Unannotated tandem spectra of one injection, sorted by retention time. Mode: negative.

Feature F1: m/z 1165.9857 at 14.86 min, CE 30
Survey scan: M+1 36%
[
308.127 999
597.301 955
507.114 937
282.799 905
51.048 826
61.954 823
87.931 773
69.074 724
]

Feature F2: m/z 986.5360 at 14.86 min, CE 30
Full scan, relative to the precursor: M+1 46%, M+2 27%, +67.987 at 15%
[
112.986 999
383.214 79
479.571 75
331.082 75
796.144 73
746.252 72
96.969 61
]

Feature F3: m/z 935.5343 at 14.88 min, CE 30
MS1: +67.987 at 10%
[
61.988 999
129.975 374
508.004 77
500.068 75
554.780 74
128.959 72
489.379 69
266.843 64
223.743 59
52.929 52
]

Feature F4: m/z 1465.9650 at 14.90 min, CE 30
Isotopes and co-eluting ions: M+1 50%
[
1284.043 999
789.832 950
630.675 932
303.829 895
90.874 849
]

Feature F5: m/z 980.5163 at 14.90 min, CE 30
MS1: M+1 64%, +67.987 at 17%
[
174.956 999
146.961 671
969.852 90
337.164 84
545.345 74
315.001 74
102.866 72
422.684 71
222.029 59
67.021 53
60.015 46
]

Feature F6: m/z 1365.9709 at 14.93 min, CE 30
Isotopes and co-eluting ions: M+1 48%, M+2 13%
[
1338.931 999
424.443 988
84.035 855
154.168 775
64.911 663
66.023 614
]

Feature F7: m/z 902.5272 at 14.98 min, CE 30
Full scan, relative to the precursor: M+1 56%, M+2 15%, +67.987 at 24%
[
96.970 999
96.960 532
78.959 382
306.250 125
255.232 103
461.705 90
652.092 85
132.134 80
193.877 78
110.877 75
]

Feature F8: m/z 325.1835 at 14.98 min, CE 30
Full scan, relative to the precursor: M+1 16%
[
325.184 999
183.012 47
214.181 19
121.136 19
92.970 18
57.998 15
]

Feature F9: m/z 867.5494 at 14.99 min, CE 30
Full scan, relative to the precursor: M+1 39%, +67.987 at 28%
[
61.988 999
]

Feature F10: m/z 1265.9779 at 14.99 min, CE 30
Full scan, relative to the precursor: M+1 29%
[
128.905 999
111.076 959
467.169 909
378.194 876
226.207 871
281.026 865
]

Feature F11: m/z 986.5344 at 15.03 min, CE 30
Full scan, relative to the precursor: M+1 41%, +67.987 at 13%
[
112.986 999
314.859 62
387.789 57
146.826 56
306.910 51
115.867 44
]

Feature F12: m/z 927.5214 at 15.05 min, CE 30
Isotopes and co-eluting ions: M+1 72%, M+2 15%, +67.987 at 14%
[
281.248 999
279.232 964
859.532 545
241.012 452
78.959 428
152.996 296
417.237 137
171.006 106
879.718 93
121.943 91
437.140 90
650.078 88
751.909 86
463.541 83
733.706 81
743.076 75
522.943 73
589.185 73
173.102 72
154.957 65
55.071 49
]

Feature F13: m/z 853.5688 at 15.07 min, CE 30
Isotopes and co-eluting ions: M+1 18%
[
279.233 999
304.237 979
280.238 814
303.232 562
793.545 459
305.240 431
281.239 129
327.232 123
464.251 119
67.972 99
128.152 96
146.888 94
57.905 87
56.961 79
]

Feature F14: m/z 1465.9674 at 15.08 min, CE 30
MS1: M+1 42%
[
1234.186 999
1074.404 818
433.246 795
136.855 746
356.290 746
400.995 738
153.202 716
91.971 668
57.890 565
]

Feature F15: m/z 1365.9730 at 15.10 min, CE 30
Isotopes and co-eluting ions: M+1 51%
[
716.672 999
155.048 991
828.320 951
174.070 948
133.913 845
95.880 823
615.480 813
124.847 811
63.968 768
]

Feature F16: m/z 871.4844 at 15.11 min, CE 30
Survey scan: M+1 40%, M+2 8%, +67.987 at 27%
[
279.234 999
61.988 983
327.235 337
523.844 282
546.331 215
561.897 207
206.947 187
304.764 182
177.816 179
]

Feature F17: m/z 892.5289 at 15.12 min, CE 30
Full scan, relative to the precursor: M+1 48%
[
112.986 999
106.882 110
270.132 104
586.714 99
220.816 90
]

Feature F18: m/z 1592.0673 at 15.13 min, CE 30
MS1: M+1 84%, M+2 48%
[
279.233 999
327.232 782
967.478 679
91.810 660
135.993 629
786.499 627
374.154 575
271.566 539
108.756 529
720.531 497
106.519 478
286.084 460
162.962 453
91.805 453
80.577 451
195.801 448
57.955 439
132.965 436
82.164 423
]

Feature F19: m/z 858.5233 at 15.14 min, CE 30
[
279.233 999
281.248 917
241.012 670
152.996 459
78.959 402
255.234 232
858.515 163
543.359 133
708.121 128
726.707 107
514.540 103
455.197 99
272.795 97
430.962 93
102.956 93
93.075 88
84.006 86
]

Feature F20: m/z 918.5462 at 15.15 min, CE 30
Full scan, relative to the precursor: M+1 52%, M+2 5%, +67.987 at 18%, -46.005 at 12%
[
112.986 999
377.937 49
501.960 45
545.392 44
93.884 34
]

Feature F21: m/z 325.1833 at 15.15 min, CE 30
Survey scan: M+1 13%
[
325.184 999
183.012 42
303.923 21
69.997 17
]

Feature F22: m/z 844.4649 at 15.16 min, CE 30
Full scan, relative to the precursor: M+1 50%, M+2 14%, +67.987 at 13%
[
279.232 999
327.232 413
492.014 289
147.906 215
69.958 175
55.944 145
]

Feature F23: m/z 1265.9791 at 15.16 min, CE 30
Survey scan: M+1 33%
[
574.298 999
301.842 958
178.963 942
457.507 939
]

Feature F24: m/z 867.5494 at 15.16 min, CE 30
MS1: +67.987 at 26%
[
61.988 999
112.985 90
235.795 83
383.403 75
266.720 74
112.072 73
80.090 67
53.920 54
]

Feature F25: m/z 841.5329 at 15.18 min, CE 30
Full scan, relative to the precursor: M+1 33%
[
61.988 999
303.233 250
805.029 160
279.233 160
750.366 148
231.999 129
65.888 106
57.965 97
]

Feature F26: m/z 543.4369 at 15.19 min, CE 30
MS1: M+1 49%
[
61.988 999
91.810 61
137.089 45
72.775 40
185.586 39
325.489 39
97.214 37
63.826 37
55.691 33
]

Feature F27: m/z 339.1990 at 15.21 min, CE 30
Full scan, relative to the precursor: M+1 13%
[
339.199 999
183.011 41
77.110 25
80.018 24
]

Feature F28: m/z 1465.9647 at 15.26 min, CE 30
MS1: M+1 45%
[
749.337 999
212.089 990
903.788 976
941.435 950
635.823 941
153.163 865
252.030 750
175.151 738
80.116 717
]

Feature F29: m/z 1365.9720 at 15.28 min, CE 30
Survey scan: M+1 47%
[
228.239 999
264.904 998
545.636 925
75.974 829
]

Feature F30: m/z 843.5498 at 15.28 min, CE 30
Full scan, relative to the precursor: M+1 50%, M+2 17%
[
61.988 999
279.234 63
269.886 47
696.233 44
103.896 43
552.812 42
217.047 37
]

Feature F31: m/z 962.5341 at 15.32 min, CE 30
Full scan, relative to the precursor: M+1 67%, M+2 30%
[
112.986 999
897.030 59
248.754 51
642.859 48
205.050 47
97.897 39
]

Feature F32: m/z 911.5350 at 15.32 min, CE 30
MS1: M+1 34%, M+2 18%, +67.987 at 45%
[
61.988 999
129.976 490
128.960 145
656.828 107
483.115 89
121.045 83
239.058 76
131.920 68
]

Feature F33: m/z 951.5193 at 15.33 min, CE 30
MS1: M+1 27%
[
893.092 999
283.265 980
847.126 786
216.099 706
78.990 615
]

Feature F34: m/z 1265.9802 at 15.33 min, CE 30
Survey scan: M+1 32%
[
816.849 999
751.974 980
978.547 849
423.718 832
288.340 824
372.044 808
926.489 757
69.936 584
]

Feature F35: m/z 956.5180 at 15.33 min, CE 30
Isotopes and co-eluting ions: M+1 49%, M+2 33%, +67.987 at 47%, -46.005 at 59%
[
174.956 999
146.961 724
951.893 62
887.341 59
348.666 55
99.002 49
108.847 45
]

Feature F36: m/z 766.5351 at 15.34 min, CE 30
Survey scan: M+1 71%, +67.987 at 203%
[
279.233 999
168.043 71
597.645 54
264.773 53
766.529 49
90.030 48
187.985 47
]

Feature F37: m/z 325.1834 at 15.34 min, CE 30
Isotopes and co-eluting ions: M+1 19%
[
325.184 999
183.012 26
269.869 25
64.027 20
]

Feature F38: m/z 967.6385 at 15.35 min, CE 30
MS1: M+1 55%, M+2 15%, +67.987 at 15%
[
186.077 999
124.076 50
185.232 46
71.019 44
73.068 38
]

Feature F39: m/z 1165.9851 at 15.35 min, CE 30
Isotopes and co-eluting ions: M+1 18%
[
1145.330 999
1037.089 966
237.123 896
263.020 846
344.330 838
704.088 788
129.891 744
142.883 664
]

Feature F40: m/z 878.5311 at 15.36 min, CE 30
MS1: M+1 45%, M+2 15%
[
96.970 999
96.960 834
78.959 550
520.645 108
861.282 104
135.847 103
642.596 99
56.032 73
]

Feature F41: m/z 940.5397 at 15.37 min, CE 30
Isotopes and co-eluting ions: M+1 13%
[
158.977 999
115.921 879
130.983 332
836.290 175
110.137 164
520.996 163
720.689 160
124.922 154
138.844 151
81.112 142
]

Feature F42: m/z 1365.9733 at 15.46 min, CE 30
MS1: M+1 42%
[
1128.206 999
730.952 847
568.385 825
530.565 683
283.736 654
64.900 640
99.918 606
]

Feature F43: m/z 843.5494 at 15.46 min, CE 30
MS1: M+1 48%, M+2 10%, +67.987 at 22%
[
61.988 999
279.233 72
]

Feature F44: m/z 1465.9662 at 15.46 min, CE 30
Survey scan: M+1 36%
[
1354.759 999
928.012 897
503.561 834
474.795 811
81.995 783
200.916 738
203.998 680
]

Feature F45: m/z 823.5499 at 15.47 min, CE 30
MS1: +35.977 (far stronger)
[
281.249 999
331.264 922
823.546 114
471.386 97
143.838 87
559.049 85
175.164 85
152.997 81
204.144 79
84.081 74
]

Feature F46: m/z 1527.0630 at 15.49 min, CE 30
[
279.233 999
91.809 338
745.494 189
255.233 189
280.238 159
1202.546 120
845.668 113
351.173 105
218.666 99
641.649 97
506.880 95
1185.929 92
238.760 87
117.180 86
152.995 85
342.644 82
113.972 82
226.853 82
95.298 81
91.232 81
79.925 77
165.336 76
]

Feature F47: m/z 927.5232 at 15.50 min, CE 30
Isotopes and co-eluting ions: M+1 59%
[
78.959 999
255.234 876
859.526 515
241.013 497
283.263 473
171.006 449
152.995 404
279.232 402
61.988 356
605.574 348
748.273 300
723.150 286
146.047 280
927.525 260
789.660 252
319.136 240
405.696 224
284.717 213
]

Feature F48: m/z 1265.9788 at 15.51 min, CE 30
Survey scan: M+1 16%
[
1052.433 999
613.783 919
178.181 863
349.004 833
221.132 772
57.042 648
72.928 630
76.086 610
]

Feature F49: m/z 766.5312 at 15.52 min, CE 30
[
279.233 999
192.167 49
354.250 46
225.115 44
477.140 42
251.894 41
163.079 40
68.065 33
]

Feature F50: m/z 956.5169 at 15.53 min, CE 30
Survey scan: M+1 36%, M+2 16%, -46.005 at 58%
[
174.956 999
146.961 756
868.580 67
777.227 62
881.122 61
925.990 60
222.928 59
616.729 59
493.752 54
393.219 54
454.919 53
683.245 53
95.049 50
367.932 50
128.998 49
86.059 47
177.077 46
55.006 42
101.907 41
]

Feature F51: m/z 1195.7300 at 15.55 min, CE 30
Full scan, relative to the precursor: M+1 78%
[
87.009 999
306.083 959
703.846 564
1147.759 546
308.817 542
623.207 506
158.046 486
263.963 477
310.274 451
74.025 416
183.983 414
79.875 372
]

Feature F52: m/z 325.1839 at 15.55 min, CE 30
[
325.184 999
183.012 34
156.078 24
64.090 19
]

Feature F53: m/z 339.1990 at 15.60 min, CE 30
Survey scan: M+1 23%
[
339.199 999
126.193 42
183.011 41
208.305 33
125.653 28
121.704 26
64.558 25
67.563 24
]

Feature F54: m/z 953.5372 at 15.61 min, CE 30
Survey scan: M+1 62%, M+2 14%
[
885.545 999
281.249 941
305.250 878
241.012 435
564.823 206
112.906 191
155.926 182
58.971 172
54.906 159
]

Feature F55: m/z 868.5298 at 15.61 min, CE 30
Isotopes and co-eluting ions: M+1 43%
[
112.985 999
61.988 218
428.884 136
474.973 130
299.369 128
166.947 125
131.151 121
150.922 115
117.030 105
63.956 99
55.936 93
]

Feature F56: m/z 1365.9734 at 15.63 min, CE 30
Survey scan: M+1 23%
[
1078.150 999
780.658 988
472.251 923
754.947 849
263.130 819
204.083 746
149.063 676
166.816 653
]

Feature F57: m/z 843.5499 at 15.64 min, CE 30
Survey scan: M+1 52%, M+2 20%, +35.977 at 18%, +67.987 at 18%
[
61.988 999
279.232 199
96.960 64
255.232 48
]

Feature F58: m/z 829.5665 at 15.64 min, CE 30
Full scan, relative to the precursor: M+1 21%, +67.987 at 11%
[
279.233 999
280.236 786
241.217 762
829.568 659
288.293 651
281.240 480
241.011 443
289.296 382
242.220 380
78.959 290
152.996 288
282.249 192
769.542 108
255.232 106
223.001 89
649.835 78
96.969 70
768.542 69
789.241 64
539.261 64
278.220 62
61.988 56
]

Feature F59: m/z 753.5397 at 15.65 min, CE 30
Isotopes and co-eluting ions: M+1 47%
[
241.217 999
152.996 590
288.292 461
78.959 285
666.512 259
377.209 191
395.222 57
329.224 43
487.836 42
498.924 40
180.919 40
273.794 36
]

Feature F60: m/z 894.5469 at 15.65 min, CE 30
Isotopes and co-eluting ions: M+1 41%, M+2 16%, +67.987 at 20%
[
112.986 999
279.233 61
477.236 33
]

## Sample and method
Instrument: Thermo Q Exactive Orbitrap
Run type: pooled QC
Method: negative mode
Sample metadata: chromatography: Reversed phase; Imtakt Cadenza CD-C18 (150 x 2.1mm, 3um); treatment: Control Diet; sample source: Heart; material: Heart
Title: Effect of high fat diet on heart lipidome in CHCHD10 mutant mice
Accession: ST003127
